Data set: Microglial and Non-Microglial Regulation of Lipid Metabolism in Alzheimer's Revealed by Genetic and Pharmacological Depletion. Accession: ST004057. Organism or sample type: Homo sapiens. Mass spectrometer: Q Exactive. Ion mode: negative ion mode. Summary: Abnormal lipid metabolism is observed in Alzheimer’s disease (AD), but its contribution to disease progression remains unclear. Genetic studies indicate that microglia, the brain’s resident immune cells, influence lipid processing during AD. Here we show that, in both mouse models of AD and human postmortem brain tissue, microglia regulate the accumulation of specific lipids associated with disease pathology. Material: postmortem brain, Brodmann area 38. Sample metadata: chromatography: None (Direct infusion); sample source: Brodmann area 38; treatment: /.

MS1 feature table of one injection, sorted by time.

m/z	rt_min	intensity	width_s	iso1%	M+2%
843.530	0.24	8.0e4	8	-	-
640.340	0.24	7.9e4	5	-	-
958.534	0.24	7.7e4	8	-	-
979.557	0.24	7.6e4	4	-	-
658.439	0.24	6.1e4	5	-	-
835.787	0.24	5.2e4	3	-	-
844.635	0.25	1.6e5	13	47	-
915.579	0.25	1.5e5	4	-	-
877.619	0.25	1.4e5	4	-	-
868.595	0.25	1.4e5	5	-	-
764.516	0.25	1.3e5	13	-	-
760.543	0.25	1.3e5	14	-	-
607.467	0.25	1.2e5	11	-	-
604.358	0.25	1.1e5	16	-	-
696.599	0.25	1.1e5	3	-	-
579.273	0.25	1.0e5	10	-	-
824.570	0.25	1.0e5	12	-	-
573.479	0.25	9.4e4	4	-	-
995.550	0.25	8.7e4	9	-	-
680.568	0.25	8.4e4	6	-	-
863.649	0.25	8.1e4	3	-	-
602.513	0.25	8.1e4	3	-	-
917.531	0.25	7.9e4	5	-	-
627.526	0.25	7.3e4	10	-	-
660.547	0.25	6.7e4	6	-	-
773.545	0.25	6.5e4	5	-	-
792.523	0.25	6.4e4	5	-	-
792.929	0.25	6.2e4	4	-	-
578.296	0.25	6.1e4	6	-	-
565.534	0.25	6.0e4	4	-	-
830.584	0.25	5.8e4	4	-	-
723.490	0.25	5.3e4	4	-	-
958.783	0.26	7.5e4	3	-	-
730.981	0.28	5.0e4	3	-	-
766.509	0.30	1.0e5	14	-	-
619.379	0.30	5.6e4	10	-	-
783.530	0.30	1.2e5	20	-	-
684.580	0.30	1.1e5	6	-	-
559.467	0.30	1.1e5	7	-	-
623.249	0.30	8.0e4	7	-	-
752.553	0.30	6.3e4	10	-	-
835.167	0.30	6.3e4	9	-	-
806.564	0.30	4.8e4	5	-	-
592.358	0.31	1.5e5	3	-	-
759.494	0.31	8.1e4	7	-	-
721.457	0.31	7.5e4	9	-	-
701.525	0.31	7.4e4	10	-	-
723.511	0.31	7.0e4	9	-	-
852.834	0.31	6.8e4	3	-	-
812.572	0.32	1.4e5	4	-	-
772.520	0.32	1.4e5	4	-	-
658.376	0.32	1.3e5	11	-	-
726.365	0.32	1.3e5	4	-	-
607.380	0.32	1.2e5	7	-	-
700.981	0.32	1.1e5	10	-	-
773.486	0.32	9.6e4	13	-	-
604.860	0.32	9.3e4	4	-	-
592.943	0.32	8.4e4	9	-	-
730.496	0.32	8.3e4	9	-	-
957.780	0.32	8.0e4	10	-	-
943.795	0.32	7.4e4	12	-	-
678.467	0.32	7.2e4	4	-	-
908.529	0.32	7.0e4	11	-	-
723.490	0.32	6.6e4	13	-	-
630.372	0.32	6.1e4	4	-	-
621.416	0.32	5.1e4	4	-	-
581.867	0.34	1.3e5	6	-	-
834.784	0.34	1.1e5	9	-	-
744.511	0.34	7.4e4	11	-	-
896.557	0.34	7.4e4	5	-	-
586.309	0.34	7.2e4	8	-	-
674.478	0.34	6.3e4	6	-	-
728.554	0.34	6.1e4	6	-	-
792.381	0.34	5.4e4	5	-	-
949.476	0.34	5.2e4	4	-	-
666.437	0.34	5.1e4	6	-	-
731.989	0.35	8.1e4	6	-	-
616.358	0.37	6.4e4	4	-	-
618.875	0.37	1.1e5	7	-	-
551.184	0.37	6.5e4	3	-	-
737.437	0.37	5.5e4	8	-	-
749.518	0.38	1.6e5	8	-	-
935.660	0.38	1.5e5	10	-	-
892.636	0.38	1.2e5	5	-	-
889.571	0.38	1.1e5	10	-	-
765.519	0.38	1.0e5	5	-	-
922.647	0.38	9.7e4	14	-	-
582.875	0.38	8.1e4	9	-	-
759.472	0.38	6.4e4	7	-	-
702.509	0.38	6.1e4	5	-	-
723.450	0.38	5.8e4	7	-	-
603.317	0.38	5.7e4	4	-	-
888.660	0.38	5.4e4	7	-	-
916.610	0.38	5.1e4	3	-	-
803.512	0.38	5.1e4	4	-	-
700.410	0.38	4.2e4	3	-	-
558.278	0.39	7.3e4	10	-	-
899.557	0.39	5.0e4	3	-	-
880.601	0.40	5.8e4	7	-	-
818.498	0.42	9.8e4	14	-	-
788.574	0.42	8.5e4	4	-	-
835.171	0.42	6.6e4	6	-	-
752.543	0.42	6.2e4	5	-	-
699.490	0.42	6.0e4	5	-	-
917.531	0.42	6.0e4	4	-	-
862.601	0.43	1.5e5	8	-	-
885.586	0.43	1.5e5	4	-	-
847.545	0.43	1.1e5	4	-	-
651.401	0.43	9.5e4	13	-	-
934.534	0.43	9.4e4	9	-	-
602.513	0.43	9.3e4	14	-	-
792.381	0.43	8.6e4	6	-	-
830.584	0.43	8.1e4	6	-	-
728.553	0.43	8.1e4	3	-	-
792.522	0.43	8.1e4	4	-	-
625.249	0.43	6.5e4	13	-	-
827.512	0.44	6.6e4	9	-	-
720.495	0.45	9.6e4	5	-	-
719.482	0.45	6.7e4	12	-	-
659.940	0.45	6.0e4	4	-	-
860.585	0.47	9.5e4	16	-	-
616.358	0.47	7.5e4	6	-	-
583.281	0.47	5.6e4	10	-	-
578.439	0.47	5.1e4	2	-	-
885.496	0.48	1.4e5	7	-	-
732.475	0.48	7.9e4	16	-	-
896.557	0.48	7.5e4	6	-	-
551.184	0.48	6.2e4	5	-	-
743.536	0.48	5.0e4	5	-	-
674.478	0.48	4.6e4	4	-	-
601.520	0.48	3.9e4	9	-	-
797.542	0.49	1.4e5	10	-	-
759.973	0.49	7.2e4	7	-	-
682.439	0.49	6.7e4	10	-	-
943.794	0.49	6.6e4	6	-	-
737.437	0.49	6.0e4	7	-	-
770.421	0.49	5.6e4	4	-	-
588.370	0.49	4.7e4	5	-	-
843.530	0.50	9.1e4	14	-	-
709.364	0.50	8.2e4	5	-	-
686.969	0.50	7.9e4	4	-	-
848.630	0.50	6.5e4	6	-	-
739.236	0.50	5.1e4	7	-	-
730.479	0.51	6.9e4	6	-	-
834.263	0.53	1.2e5	12	72	-
761.545	0.53	1.1e5	3	-	-
827.450	0.53	9.5e4	5	-	-
565.278	0.53	9.1e4	11	-	-
580.860	0.53	8.6e4	8	-	-
906.512	0.53	7.9e4	5	-	-
563.518	0.53	7.9e4	6	-	-
586.309	0.53	7.2e4	6	-	-
896.535	0.53	7.0e4	10	-	-
833.874	0.53	6.2e4	6	-	-
678.621	0.53	5.9e4	6	-	-
823.561	0.54	7.7e4	10	-	-
770.499	0.55	1.4e5	3	-	-
567.530	0.55	1.3e5	6	-	-
950.529	0.55	1.2e5	6	-	-
835.579	0.55	1.2e5	10	-	-
607.883	0.55	1.1e5	14	-	-
617.867	0.55	1.1e5	5	-	-
802.509	0.55	1.0e5	10	-	-
772.981	0.55	8.7e4	13	-	-
958.533	0.55	8.4e4	7	-	-
840.524	0.55	7.6e4	15	-	-
700.410	0.55	7.0e4	18	-	-
730.981	0.55	5.9e4	3	-	-
753.556	0.55	5.3e4	6	-	-
673.475	0.56	1.6e5	5	-	-
587.366	0.56	1.6e5	3	-	-
822.573	0.56	1.3e5	14	-	-
827.557	0.56	1.3e5	14	-	-
867.507	0.56	1.2e5	13	-	-
728.553	0.56	1.1e5	6	-	-
851.518	0.56	9.9e4	14	-	-
870.614	0.56	9.2e4	20	-	-
864.602	0.56	7.1e4	8	-	-
768.539	0.57	9.3e4	7	-	-
845.558	0.57	8.1e4	5	-	-
847.636	0.57	6.3e4	8	-	-
871.562	0.58	1.6e5	5	-	-
722.507	0.58	1.3e5	6	-	-
824.570	0.58	1.2e5	4	-	-
903.597	0.58	1.2e5	7	-	-
867.509	0.58	1.2e5	4	-	-
905.510	0.58	1.2e5	13	-	-
843.509	0.58	1.1e5	6	75	-
844.599	0.58	1.1e5	13	-	-
721.456	0.58	8.4e4	6	-	-
588.500	0.58	7.0e4	9	-	-
835.173	0.58	7.0e4	4	-	-
863.649	0.58	6.8e4	4	-	-
558.278	0.58	6.0e4	7	-	-
572.495	0.58	5.8e4	3	-	-
603.316	0.58	4.8e4	4	-	-
684.535	0.58	4.6e4	3	-	-
744.548	0.58	1.2e5	10	-	-
585.483	0.58	1.1e5	3	-	-
681.467	0.58	9.6e4	4	-	-
614.751	0.58	9.2e4	7	-	-
629.552	0.58	8.4e4	5	-	-
798.557	0.58	7.7e4	4	-	-
953.831	0.58	7.7e4	5	-	-
916.609	0.58	5.4e4	5	-	-
698.965	0.59	1.3e5	15	-	-
700.981	0.59	1.3e5	6	-	-
741.009	0.59	1.2e5	6	-	-
684.580	0.59	1.2e5	4	-	-
586.345	0.59	9.0e4	10	-	-
696.600	0.59	8.3e4	9	-	-
752.546	0.59	8.3e4	10	-	-
979.557	0.59	8.2e4	13	-	-
744.510	0.59	8.0e4	6	-	-
709.456	0.59	6.5e4	4	-	-
773.546	0.59	5.9e4	6	-	-
724.444	0.59	5.6e4	5	-	-
621.416	0.59	5.5e4	5	-	-
593.231	0.59	5.3e4	3	-	-
749.524	0.60	1.2e5	5	-	-
729.009	0.60	9.5e4	14	-	-
917.531	0.60	8.1e4	3	-	-
845.638	0.60	7.8e4	13	-	-
880.600	0.60	6.8e4	7	-	-
732.495	0.64	5.8e4	5	-	-
684.535	0.64	5.6e4	3	-	-
664.341	0.64	4.9e4	5	-	-
870.550	0.65	9.8e4	26	-	-
601.520	0.65	7.2e4	5	-	-
795.528	0.65	5.1e4	13	-	-
919.665	0.67	7.8e4	9	-	-
894.534	0.67	6.2e4	6	-	-
792.538	0.67	6.0e4	4	-	-
780.581	0.67	5.6e4	5	-	-
565.278	0.67	4.8e4	5	-	-
593.231	0.67	3.9e4	4	-	-
642.939	0.68	5.6e4	6	-	-
934.533	0.70	8.0e4	4	-	-
951.533	0.70	5.5e4	6	-	-
813.576	0.71	9.9e4	11	-	-
892.635	0.72	1.3e5	6	-	-
875.603	0.72	8.8e4	18	-	-
629.551	0.72	6.1e4	4	-	-
827.513	0.72	5.9e4	9	-	-
835.169	0.72	5.8e4	8	-	-
749.523	0.74	1.6e5	8	-	-
885.586	0.74	1.6e5	8	-	-
595.883	0.74	1.5e5	7	-	-
565.533	0.74	1.2e5	7	-	-
629.540	0.74	1.2e5	12	-	-
730.496	0.74	1.2e5	5	-	-
915.489	0.74	1.1e5	4	-	-
817.528	0.74	1.0e5	13	-	-
715.500	0.74	1.0e5	7	49	-
995.550	0.74	1.0e5	5	-	-
890.593	0.74	9.7e4	9	64	-
834.258	0.74	9.6e4	5	-	-
823.561	0.74	9.3e4	5	-	-
766.564	0.74	9.2e4	20	-	-
592.943	0.74	8.6e4	4	-	-
680.568	0.74	7.8e4	8	-	-
768.539	0.74	7.5e4	6	-	-
794.498	0.74	6.3e4	10	-	-
678.240	0.74	5.9e4	8	-	-
844.511	0.74	5.8e4	7	-	-
790.495	0.74	5.5e4	4	-	-
742.532	0.75	1.5e5	4	-	-
762.514	0.75	1.5e5	4	-	-
760.543	0.75	1.5e5	4	-	-
794.525	0.75	1.4e5	21	-	-
783.494	0.75	1.4e5	12	-	-
867.509	0.75	1.4e5	5	63	-
862.601	0.75	1.3e5	9	-	-
862.646	0.75	1.3e5	5	-	-
565.514	0.75	1.3e5	6	-	-
580.860	0.75	1.2e5	4	-	-
772.479	0.75	1.2e5	9	-	-
935.660	0.75	1.2e5	5	-	-
701.505	0.75	1.2e5	5	-	-
889.571	0.75	1.2e5	8	-	-
756.511	0.75	1.1e5	3	-	-
592.860	0.75	1.1e5	12	-	-
563.518	0.75	1.0e5	8	-	-
860.630	0.75	1.0e5	7	-	-
894.616	0.75	1.0e5	5	-	-
709.456	0.75	9.9e4	9	-	-
721.515	0.75	9.8e4	6	-	-
759.973	0.75	9.4e4	9	-	-
744.510	0.75	9.4e4	12	-	-
857.460	0.75	9.3e4	8	-	-
903.597	0.75	9.2e4	10	-	-
578.439	0.75	9.0e4	5	-	-
886.499	0.75	8.5e4	8	-	-
665.581	0.75	8.3e4	3	-	-
752.544	0.75	8.1e4	4	-	-
926.925	0.75	7.9e4	4	-	-
824.570	0.75	7.9e4	19	-	-
785.509	0.75	7.7e4	21	-	-
773.545	0.75	6.1e4	14	-	-
802.532	0.75	5.4e4	8	-	-
701.485	0.76	1.6e5	7	69	-
617.867	0.76	1.1e5	9	-	-
700.981	0.76	1.1e5	9	-	-
902.539	0.76	8.7e4	7	-	-
696.600	0.76	8.6e4	5	-	-
896.556	0.76	7.4e4	5	-	-
724.444	0.76	7.3e4	6	-	-
908.529	0.77	7.7e4	5	-	-
737.437	0.77	7.3e4	7	-	-
931.630	0.78	1.3e5	3	-	-
793.551	0.78	1.2e5	6	-	-
905.510	0.78	1.2e5	6	-	-
685.584	0.78	7.9e4	8	-	-
646.608	0.78	7.2e4	9	-	-
709.364	0.78	5.9e4	3	-	-
559.948	0.78	8.0e4	7	-	-
723.510	0.78	7.7e4	7	-	-
887.839	0.78	6.4e4	10	-	-
759.494	0.79	9.4e4	3	-	-
582.373	0.80	9.6e4	8	-	-
880.600	0.80	7.0e4	3	-	-
617.867	0.82	7.6e4	4	-	-
578.296	0.85	5.1e4	12	-	-
573.479	0.85	5.0e4	6	-	-
572.495	0.85	4.1e4	5	-	-
678.458	0.85	1.4e5	6	-	-
698.965	0.85	1.4e5	5	-	-
843.530	0.85	1.1e5	12	-	-
788.575	0.85	1.1e5	3	-	-
728.553	0.85	1.1e5	4	-	-
958.534	0.85	1.1e5	20	-	-
860.630	0.85	1.0e5	5	-	-
860.585	0.85	9.8e4	3	-	-
840.524	0.85	9.5e4	5	-	-
804.561	0.85	8.8e4	5	-	-
723.450	0.85	8.5e4	2	-	-
759.494	0.85	8.3e4	12	-	-
868.512	0.85	8.3e4	6	-	-
847.636	0.85	7.7e4	5	-	-
726.365	0.85	7.7e4	4	-	-
862.646	0.85	7.4e4	7	-	-
970.930	0.85	6.5e4	4	-	-
834.774	0.85	6.4e4	7	-	-
833.874	0.85	5.8e4	4	-	-
916.609	0.85	5.7e4	11	-	-
732.474	0.85	5.6e4	4	-	-
917.530	0.85	5.3e4	5	-	-
666.437	0.85	5.2e4	7	-	-
974.823	0.85	5.1e4	6	-	-
896.557	0.85	4.9e4	4	-	-
709.957	0.86	9.8e4	8	-	-
992.916	0.86	7.0e4	4	-	-
876.579	0.86	6.3e4	4	-	-
822.555	0.87	1.4e5	6	48	-
835.579	0.87	9.8e4	7	-	-
886.499	0.87	9.0e4	9	-	-
799.530	0.87	6.6e4	6	-	-
794.499	0.87	5.6e4	5	-	-
829.571	0.87	4.9e4	4	-	-
731.989	0.87	3.8e4	4	-	-
686.851	0.88	7.9e4	9	-	-
678.468	0.88	6.9e4	6	-	-
720.495	0.88	6.2e4	5	-	-
894.535	0.88	6.1e4	4	-	-
773.988	0.89	1.1e5	2	-	-
897.539	0.89	6.5e4	6	-	-
712.433	0.89	5.5e4	4	-	-
915.579	0.90	1.1e5	20	-	-
870.550	0.90	9.7e4	7	-	-
756.511	0.90	9.3e4	3	-	-
795.528	0.90	4.8e4	7	-	-
571.492	0.91	1.3e5	2	-	-
730.496	0.91	9.6e4	13	-	-
743.536	0.91	7.4e4	6	-	-
721.457	0.92	1.0e5	4	-	-
752.553	0.92	8.3e4	6	-	-
678.458	0.94	1.5e5	8	-	-
827.557	0.94	1.3e5	3	-	-
857.460	0.94	9.3e4	3	-	-
788.572	0.94	8.8e4	6	-	-
640.340	0.94	8.6e4	5	-	-
917.531	0.94	7.1e4	3	-	-
834.270	0.94	6.5e4	4	-	-
899.557	0.94	6.0e4	6	-	-
604.860	0.94	5.9e4	4	-	-
845.558	0.94	5.8e4	5	-	-
888.660	0.94	5.8e4	7	-	-
709.364	0.94	5.6e4	8	-	-
835.786	0.94	5.2e4	5	-	-
660.547	0.94	4.6e4	4	-	-
618.373	0.95	1.5e5	4	-	-
885.586	0.95	1.4e5	10	-	-
880.600	0.95	7.3e4	3	-	-
840.525	0.95	5.9e4	7	-	-
938.824	0.95	5.5e4	2	-	-
975.774	0.96	1.3e5	6	-	-
592.859	0.96	1.2e5	3	-	-
844.599	0.96	8.9e4	20	64	-
752.542	0.96	8.4e4	5	-	-
851.518	0.96	7.9e4	11	-	-
